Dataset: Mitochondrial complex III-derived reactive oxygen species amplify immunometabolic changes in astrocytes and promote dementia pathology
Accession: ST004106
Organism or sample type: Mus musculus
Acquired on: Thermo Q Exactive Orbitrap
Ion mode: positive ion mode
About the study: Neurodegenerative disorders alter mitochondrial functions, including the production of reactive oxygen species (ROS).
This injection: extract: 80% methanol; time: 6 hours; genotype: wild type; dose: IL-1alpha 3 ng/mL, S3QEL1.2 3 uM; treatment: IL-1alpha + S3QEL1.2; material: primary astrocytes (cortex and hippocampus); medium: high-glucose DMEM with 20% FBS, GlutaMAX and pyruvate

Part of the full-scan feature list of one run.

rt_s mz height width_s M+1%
658 164.074 6.6e5 13 -
658 260.074 6.5e5 7 -
658 214.059 5.4e5 7 -
658 194.084 5.2e5 20 11
658 238.092 5.1e5 13 -
658 72.081 4.4e5 14 -
660 262.050 1.3e7 21 3
662 137.071 1.2e7 24 7
662 123.055 1.4e6 25 -
663 118.086 1.0e7 409 5
663 206.055 3.2e6 16 7
663 152.047 9.2e5 300 -
663 251.069 8.6e5 16 12
664 582.210 8.6e5 8 29
664 184.086 4.8e5 18 -
664 286.590 4.7e5 5 27
666 184.080 1.8e6 14 -
666 389.121 1.3e6 8 9
666 125.000 7.9e5 17 -
666 395.160 7.5e5 12 14
666 378.124 5.5e5 8 36
667 550.204 8.2e5 7 19
667 268.102 6.2e5 14 15
667 242.126 4.7e5 13 -
668 184.073 3.3e8 17 6
668 367.139 7.5e7 8 11
668 427.105 3.0e6 10 14
669 185.070 1.1e6 15 -
670 339.107 1.2e6 11 11
672 258.110 9.7e6 5 9
672 136.062 4.8e6 5 7
672 165.051 2.4e6 98 5
672 104.107 2.1e6 5 -
672 114.066 1.7e6 5 -
672 309.128 1.5e6 5 -
672 132.077 1.0e6 5 -
672 206.077 8.9e5 95 -
672 156.042 7.1e5 13 -
672 428.178 6.6e5 11 23
673 219.097 1.3e6 15 11
673 250.047 9.2e5 15 -
674 491.156 5.4e6 13 18
674 513.139 1.8e6 18 -
675 245.113 1.5e6 13 10
675 561.197 4.8e5 15 32
676 308.090 9.7e7 15 11
676 179.048 8.5e5 17 -
676 84.044 5.8e5 6 -
678 83.060 3.6e6 19 -
678 615.174 2.6e6 12 26
678 276.118 1.0e6 18 11
678 104.070 9.4e5 14 -
678 131.053 5.2e5 5 -
678 233.059 4.3e5 15 -
679 637.157 9.9e5 13 23
680 175.071 5.9e5 12 -
681 306.129 6.4e6 12 12
681 104.070 9.7e5 13 -
682 330.072 8.9e6 20 11
682 84.044 2.9e6 6 -
682 120.065 1.3e6 12 -
682 346.046 1.3e6 17 11
682 328.111 1.1e6 13 15
682 329.091 5.5e5 9 15
683 83.060 3.2e6 26 -
683 335.063 4.3e5 15 15
685 249.108 1.4e7 12 10
685 157.080 6.3e5 49 20
686 271.089 1.1e6 11 13
687 148.060 3.3e8 13 0
687 130.050 4.2e7 13 6
687 149.064 1.8e7 13 2
687 102.055 6.3e6 14 5
687 171.076 4.5e6 14 9
687 131.034 4.9e5 13 -
688 231.097 1.0e6 14 11
688 317.082 7.7e5 11 19
688 435.127 7.2e5 11 15
689 288.074 2.4e6 13 10
691 212.095 4.1e6 31 8
691 114.091 1.1e6 411 -
691 192.024 5.9e5 14 -
692 123.055 1.2e6 285 -
692 310.056 8.3e5 12 13
692 331.098 5.6e5 10 -
694 162.076 1.1e8 13 7
694 144.065 1.4e7 13 6
694 116.070 3.6e6 14 5
694 184.058 1.4e6 12 7
694 185.092 6.8e5 14 12
694 98.060 6.2e5 11 -
695 134.045 1.4e7 5 -
697 104.070 1.0e6 6 -
697 162.069 7.9e5 12 -
698 98.071 6.3e5 271 -
701 116.034 9.5e5 13 -
701 157.061 6.2e5 13 8
703 134.045 2.9e7 11 0
703 88.039 1.8e6 13 3
703 135.048 1.4e6 12 18
